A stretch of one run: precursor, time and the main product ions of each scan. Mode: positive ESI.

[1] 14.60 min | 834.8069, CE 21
mz_array = [172.170, 221.085, 242.966, 281.052, 283.054, 355.070, 356.071, 357.069, 369.351, 378.368, 717.682, 775.112]
intensity_array = [303, 154, 106, 113, 94, 291, 99, 226, 999, 111, 120, 103]

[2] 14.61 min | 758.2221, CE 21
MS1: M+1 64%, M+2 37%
mz_array = [149.045, 149.173, 161.184, 184.073, 212.110, 225.042, 281.051, 282.052, 299.062, 300.063, 303.935, 341.017, 355.070, 356.071, 359.028, 360.029, 415.036, 416.036, 429.089, 430.089, 503.107, 504.108]
intensity_array = [330, 240, 243, 353, 271, 282, 446, 322, 999, 881, 251, 311, 494, 449, 819, 571, 636, 369, 671, 630, 289, 659]

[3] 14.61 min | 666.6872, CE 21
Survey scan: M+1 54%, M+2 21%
mz_array = [86.983, 102.128, 156.190, 214.013, 216.995, 219.944, 315.700, 364.003, 381.247, 456.240, 565.567, 666.687]
intensity_array = [47, 999, 44, 48, 44, 47, 52, 48, 60, 46, 172, 196]

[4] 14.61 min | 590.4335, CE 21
mz_array = [102.128, 119.895, 126.968, 507.164, 590.430]
intensity_array = [999, 141, 147, 179, 275]

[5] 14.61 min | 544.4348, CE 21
mz_array = [61.945, 64.919, 150.916, 154.159, 227.083, 266.999, 322.834, 430.924, 519.582]
intensity_array = [412, 440, 416, 442, 999, 435, 453, 420, 450]

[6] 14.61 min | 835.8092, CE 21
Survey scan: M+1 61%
mz_array = [139.956, 172.169, 192.155, 308.360, 355.072, 356.069, 357.066, 369.352, 370.356, 394.258, 643.851, 679.769]
intensity_array = [445, 512, 366, 384, 434, 599, 561, 999, 918, 504, 405, 422]

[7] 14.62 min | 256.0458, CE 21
mz_array = [125.107, 194.009, 256.046]
intensity_array = [104, 625, 999]

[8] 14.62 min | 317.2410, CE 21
mz_array = [79.878, 101.094, 102.128, 121.966, 174.104, 257.145, 273.857]
intensity_array = [86, 95, 999, 96, 85, 81, 77]

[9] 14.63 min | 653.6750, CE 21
mz_array = [88.112, 109.864, 110.977, 126.071, 202.065, 209.069, 325.901, 329.355, 338.142, 338.361, 392.244, 534.294, 653.677]
intensity_array = [999, 125, 155, 138, 240, 126, 125, 148, 146, 132, 158, 127, 293]

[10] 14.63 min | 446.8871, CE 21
mz_array = [59.062, 103.039, 106.945, 127.982, 149.023, 167.799, 174.938, 221.177, 370.239, 382.942, 399.040]
intensity_array = [443, 446, 452, 398, 735, 432, 999, 420, 462, 445, 367]

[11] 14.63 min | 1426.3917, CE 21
mz_array = [221.084, 225.043, 239.095, 281.052, 299.061, 318.877, 355.070, 356.070, 429.088, 430.088, 604.340, 1141.109, 1426.389]
intensity_array = [311, 186, 158, 145, 313, 87, 572, 118, 210, 120, 102, 100, 999]

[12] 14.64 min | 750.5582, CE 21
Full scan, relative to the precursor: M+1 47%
mz_array = [88.112, 750.558]
intensity_array = [999, 550]

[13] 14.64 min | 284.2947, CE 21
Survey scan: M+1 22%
mz_array = [284.056, 284.295]
intensity_array = [14, 999]

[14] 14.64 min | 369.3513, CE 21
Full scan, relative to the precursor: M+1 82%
mz_array = [51.060, 53.003, 55.010, 77.085, 93.897, 96.922, 135.117, 161.133, 183.906, 195.883, 369.352]
intensity_array = [52, 49, 50, 54, 48, 62, 58, 114, 47, 46, 999]

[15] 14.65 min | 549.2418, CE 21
mz_array = [64.977, 112.954, 228.737, 413.265, 546.030]
intensity_array = [998, 757, 781, 999, 896]

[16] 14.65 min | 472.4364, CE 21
mz_array = [80.948, 102.128, 188.073, 248.170, 286.149, 297.027]
intensity_array = [334, 999, 335, 316, 305, 364]

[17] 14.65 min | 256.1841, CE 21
mz_array = [125.107, 194.009, 203.085, 256.184]
intensity_array = [7, 46, 8, 999]

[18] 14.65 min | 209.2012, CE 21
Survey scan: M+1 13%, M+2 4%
mz_array = [149.023, 167.034, 209.201]
intensity_array = [42, 7, 999]

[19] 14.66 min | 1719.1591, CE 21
mz_array = [158.691, 162.661, 199.155, 200.530, 226.283, 292.562, 388.983, 518.216, 622.737, 995.826, 1000.144, 1316.653]
intensity_array = [867, 838, 889, 932, 843, 999, 963, 969, 842, 939, 901, 938]

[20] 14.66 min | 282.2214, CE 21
mz_array = [59.977, 132.150, 282.222]
intensity_array = [39, 37, 999]

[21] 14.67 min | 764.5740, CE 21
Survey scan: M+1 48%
mz_array = [102.128, 764.574]
intensity_array = [999, 366]

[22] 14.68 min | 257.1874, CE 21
mz_array = [67.904, 88.076, 195.012, 196.005, 203.085, 211.823, 232.118, 257.187]
intensity_array = [11, 11, 27, 10, 52, 10, 13, 999]

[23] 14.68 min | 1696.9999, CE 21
mz_array = [225.250, 358.180, 579.302, 617.296, 811.625, 958.215]
intensity_array = [999, 798, 905, 811, 994, 802]

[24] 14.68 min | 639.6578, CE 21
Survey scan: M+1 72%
mz_array = [102.128, 103.132, 185.907, 389.260, 443.884, 538.541, 624.977]
intensity_array = [999, 157, 119, 115, 140, 149, 132]

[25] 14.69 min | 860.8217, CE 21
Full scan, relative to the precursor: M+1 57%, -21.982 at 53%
mz_array = [135.172, 142.106, 275.977, 353.064, 369.352, 386.970, 599.266, 860.816]
intensity_array = [127, 115, 137, 117, 999, 116, 114, 140]

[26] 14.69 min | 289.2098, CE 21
mz_array = [65.616, 71.327, 71.334, 79.632, 86.679, 88.112, 160.938, 168.120, 219.664]
intensity_array = [132, 108, 124, 129, 111, 999, 124, 125, 128]

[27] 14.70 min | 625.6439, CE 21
mz_array = [73.054, 88.112, 98.105, 153.004, 208.200, 273.743, 303.843, 475.162, 498.497, 513.255, 625.639]
intensity_array = [136, 999, 149, 176, 135, 146, 153, 131, 141, 444, 718]

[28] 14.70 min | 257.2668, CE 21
mz_array = [79.958, 84.072, 195.013, 196.005, 257.267]
intensity_array = [8, 10, 18, 20, 999]

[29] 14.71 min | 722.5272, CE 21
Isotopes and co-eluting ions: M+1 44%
mz_array = [86.924, 92.039, 303.020, 495.264, 551.327, 607.391, 625.010, 663.454, 722.527]
intensity_array = [22, 21, 21, 78, 229, 312, 24, 290, 999]

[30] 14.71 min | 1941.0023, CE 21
mz_array = [157.496, 165.203, 195.240, 239.784, 293.398, 442.439, 562.457, 749.261, 1475.105]
intensity_array = [727, 867, 786, 785, 807, 852, 960, 805, 999]

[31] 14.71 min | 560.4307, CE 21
mz_array = [158.964, 166.021, 170.154, 427.682, 518.448]
intensity_array = [999, 334, 692, 336, 333]

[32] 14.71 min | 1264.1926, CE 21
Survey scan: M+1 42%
mz_array = [154.828, 170.889, 183.798, 346.027, 480.798, 569.731, 575.305, 670.010, 685.545, 739.316, 915.003, 1254.848, 1264.193]
intensity_array = [79, 87, 93, 87, 92, 88, 86, 94, 83, 94, 84, 110, 999]

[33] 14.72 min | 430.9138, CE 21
mz_array = [54.987, 60.081, 64.977, 98.984, 158.964, 261.161, 300.198, 303.683, 400.347, 430.913]
intensity_array = [32, 62, 118, 39, 999, 32, 33, 31, 32, 125]

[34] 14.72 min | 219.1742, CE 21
mz_array = [65.941, 81.912, 107.148, 119.144, 219.174]
intensity_array = [29, 21, 21, 23, 999]

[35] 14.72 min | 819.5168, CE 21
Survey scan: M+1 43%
mz_array = [156.175, 228.836, 456.127, 681.885, 811.718]
intensity_array = [999, 666, 656, 695, 726]

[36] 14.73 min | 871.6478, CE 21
mz_array = [172.203, 201.213, 209.201, 245.811, 308.088, 311.269, 325.362, 421.879, 502.746, 547.464]
intensity_array = [103, 100, 999, 99, 115, 110, 123, 101, 107, 122]

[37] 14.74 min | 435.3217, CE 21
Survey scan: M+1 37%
mz_array = [105.910, 202.067, 224.809, 340.787, 435.323]
intensity_array = [224, 496, 249, 292, 999]

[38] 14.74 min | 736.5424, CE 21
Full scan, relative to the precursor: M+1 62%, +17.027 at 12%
mz_array = [89.894, 99.030, 153.975, 166.818, 375.775, 502.178, 504.832, 512.282, 551.328, 607.392, 638.574, 651.749, 663.454, 736.543]
intensity_array = [28, 29, 28, 27, 36, 31, 28, 27, 93, 126, 31, 29, 123, 999]

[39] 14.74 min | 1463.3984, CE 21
mz_array = [221.085, 225.044, 239.094, 246.136, 281.052, 299.062, 300.062, 355.070, 356.072, 429.088, 572.272, 1029.781, 1129.090, 1463.398]
intensity_array = [164, 83, 112, 70, 148, 146, 102, 265, 130, 109, 88, 79, 85, 999]

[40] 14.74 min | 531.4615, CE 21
mz_array = [63.050, 75.041, 115.971, 142.123]
intensity_array = [324, 370, 359, 999]

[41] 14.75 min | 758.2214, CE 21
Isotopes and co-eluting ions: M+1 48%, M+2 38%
mz_array = [149.045, 184.073, 201.041, 221.085, 225.042, 239.095, 281.051, 299.062, 341.018, 344.976, 355.070, 359.028, 371.146, 415.037, 415.067, 429.089, 503.107, 758.221]
intensity_array = [70, 59, 25, 86, 57, 66, 172, 283, 120, 51, 117, 150, 28, 200, 36, 140, 95, 999]

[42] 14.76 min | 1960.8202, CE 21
mz_array = [159.947, 162.493, 233.948, 256.267, 261.787, 269.120, 284.267, 320.856, 334.756, 367.417, 401.737, 447.843, 945.344, 1188.941, 1191.033]
intensity_array = [999, 980, 767, 756, 787, 660, 746, 857, 925, 838, 821, 787, 828, 912, 882]

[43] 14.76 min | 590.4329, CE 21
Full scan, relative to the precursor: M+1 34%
mz_array = [64.085, 88.057, 102.128, 203.065, 590.430]
intensity_array = [153, 190, 999, 148, 457]

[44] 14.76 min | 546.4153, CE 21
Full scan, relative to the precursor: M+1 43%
mz_array = [61.177, 64.386, 95.583, 156.139, 259.449, 436.363]
intensity_array = [357, 392, 370, 999, 380, 368]

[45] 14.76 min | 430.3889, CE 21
mz_array = [60.081, 64.977, 91.057, 148.001, 158.964, 202.090, 396.089, 405.204, 430.389]
intensity_array = [76, 120, 43, 35, 999, 54, 36, 40, 95]

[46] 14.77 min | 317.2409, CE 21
mz_array = [89.919, 102.128, 107.892, 230.789, 312.033]
intensity_array = [87, 999, 97, 110, 92]

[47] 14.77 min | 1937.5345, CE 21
mz_array = [150.784, 288.265, 300.396, 375.390, 470.118, 562.581, 793.037, 935.397, 959.748, 1490.146, 1523.953]
intensity_array = [754, 871, 778, 871, 967, 717, 784, 866, 800, 885, 999]

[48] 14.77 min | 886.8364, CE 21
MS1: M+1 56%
mz_array = [124.161, 153.069, 171.917, 341.809, 369.352, 392.223, 488.670, 493.931, 550.368, 568.402, 886.838]
intensity_array = [127, 94, 104, 127, 999, 128, 120, 135, 119, 121, 210]

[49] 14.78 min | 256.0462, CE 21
mz_array = [88.076, 125.107, 157.079, 194.009, 256.046]
intensity_array = [61, 87, 62, 634, 999]

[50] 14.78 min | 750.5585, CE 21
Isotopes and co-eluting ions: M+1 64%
mz_array = [88.112, 750.558]
intensity_array = [999, 550]

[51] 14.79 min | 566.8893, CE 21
mz_array = [81.890, 158.964, 281.295, 282.280, 282.298, 299.306, 300.308, 310.310, 310.330, 311.314, 327.334, 328.340, 368.199, 430.913, 538.133]
intensity_array = [274, 645, 496, 564, 424, 335, 335, 587, 454, 528, 325, 657, 260, 999, 316]

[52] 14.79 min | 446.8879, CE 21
mz_array = [95.056, 104.874, 121.994, 135.110, 143.998, 149.023, 167.034, 170.109, 174.938, 341.016, 348.974]
intensity_array = [382, 353, 423, 362, 350, 506, 364, 410, 999, 350, 344]

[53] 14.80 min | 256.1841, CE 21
mz_array = [125.107, 194.009, 256.184]
intensity_array = [6, 53, 999]

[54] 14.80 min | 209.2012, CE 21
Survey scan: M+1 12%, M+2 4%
mz_array = [149.023, 167.034, 209.201]
intensity_array = [45, 8, 999]

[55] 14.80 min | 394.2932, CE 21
mz_array = [55.054, 150.027, 152.032, 154.827, 209.117, 285.215, 394.297]
intensity_array = [480, 632, 559, 524, 999, 495, 826]

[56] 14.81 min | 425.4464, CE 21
mz_array = [118.937, 137.118, 154.191, 158.964, 180.844, 182.066, 421.437]
intensity_array = [587, 536, 591, 999, 504, 574, 485]

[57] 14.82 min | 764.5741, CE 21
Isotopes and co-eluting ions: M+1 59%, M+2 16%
mz_array = [102.128, 764.574]
intensity_array = [999, 352]

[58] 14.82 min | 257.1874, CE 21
mz_array = [195.012, 196.005, 218.206, 220.201, 237.127, 248.792, 248.810, 257.188]
intensity_array = [30, 10, 8, 9, 7, 9, 8, 999]

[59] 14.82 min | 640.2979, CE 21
mz_array = [67.989, 97.091, 102.128, 103.131, 283.262, 308.227, 340.977, 459.706, 471.912, 566.571]
intensity_array = [108, 109, 999, 143, 111, 122, 123, 114, 126, 161]

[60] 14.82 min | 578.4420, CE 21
mz_array = [64.977, 87.023, 155.002, 217.762, 246.278, 530.181, 549.060]
intensity_array = [976, 751, 724, 803, 999, 817, 814]

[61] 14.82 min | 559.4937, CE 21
mz_array = [100.949, 132.834, 284.292, 445.217, 475.401, 495.584, 517.445]
intensity_array = [422, 393, 412, 418, 507, 397, 999]

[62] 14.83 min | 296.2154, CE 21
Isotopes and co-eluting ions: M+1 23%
mz_array = [125.107, 207.186, 296.215]
intensity_array = [226, 483, 999]

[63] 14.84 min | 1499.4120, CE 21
mz_array = [221.085, 225.042, 243.027, 281.051, 299.062, 324.049, 341.016, 355.069, 356.071, 359.029, 429.088, 444.140, 533.945, 1086.101, 1492.885]
intensity_array = [521, 250, 198, 418, 613, 231, 290, 999, 468, 227, 431, 193, 227, 227, 219]

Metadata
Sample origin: Homo sapiens; human cytomegalovirus
Instrument: Thermo Orbitrap Exploris 240
Study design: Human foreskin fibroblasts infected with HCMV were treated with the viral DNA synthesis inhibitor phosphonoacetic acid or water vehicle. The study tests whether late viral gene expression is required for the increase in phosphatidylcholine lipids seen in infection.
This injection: time: 72 hours post infection; treatment: HCMV infection with phosphonoacetic acid; method: positive mode, reversed phase C18; dose: 100 ug/mL; strain: primary human foreskin fibroblasts (HFF); material: cultured primary fibroblast cells
Study: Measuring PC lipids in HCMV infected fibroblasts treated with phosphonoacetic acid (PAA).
